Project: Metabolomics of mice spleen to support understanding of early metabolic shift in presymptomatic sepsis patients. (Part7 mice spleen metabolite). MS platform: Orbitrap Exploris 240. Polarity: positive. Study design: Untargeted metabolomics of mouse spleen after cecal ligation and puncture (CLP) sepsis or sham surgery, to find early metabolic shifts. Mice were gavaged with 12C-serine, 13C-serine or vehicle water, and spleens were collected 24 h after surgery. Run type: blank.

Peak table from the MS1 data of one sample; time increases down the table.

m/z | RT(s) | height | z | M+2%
254.160 | 318 | 2.9e4 | - | -
129.055 | 318 | 2.5e4 | - | -
185.128 | 318 | 2.0e4 | - | -
69.070 | 319 | 2.5e4 | - | -
269.211 | 319 | 2.2e4 | - | -
141.091 | 320 | 2.3e4 | - | -
256.263 | 320 | 2.3e4 | - | -
521.773 | 320 | 2.2e4 | - | -
122.096 | 320 | 1.0e5 | - | -
517.778 | 320 | 4.4e4 | - | -
184.060 | 320 | 3.2e4 | - | -
152.969 | 320 | 2.5e4 | - | -
136.989 | 321 | 3.3e4 | - | -
175.096 | 321 | 3.0e4 | - | -
262.103 | 321 | 2.2e4 | - | -
160.097 | 322 | 2.1e4 | - | -
138.055 | 322 | 2.0e4 | - | -
460.780 | 323 | 3.2e4 | - | -
149.023 | 323 | 2.4e4 | - | -
158.974 | 323 | 2.0e4 | - | -
250.144 | 323 | 3.1e5 | 1 | -
239.132 | 323 | 2.5e5 | 2 | -
477.257 | 323 | 1.0e5 | - | -
296.899 | 323 | 2.3e4 | - | -
276.108 | 324 | 1.7e5 | - | -
248.901 | 324 | 4.9e4 | - | -
186.076 | 324 | 3.8e4 | - | -
149.985 | 324 | 2.3e4 | - | -
132.138 | 325 | 5.0e4 | - | -
185.092 | 325 | 3.1e4 | - | -
172.141 | 325 | 2.3e4 | - | -
97.065 | 325 | 2.1e4 | - | -
314.850 | 326 | 6.6e4 | - | -
247.115 | 326 | 3.6e4 | - | -
378.813 | 326 | 3.0e4 | - | -
150.112 | 326 | 2.7e4 | - | -
170.129 | 326 | 2.3e4 | - | -
90.977 | 326 | 2.3e4 | - | -
236.907 | 326 | 2.0e4 | - | -
268.104 | 326 | 3.8e5 | 1 | -
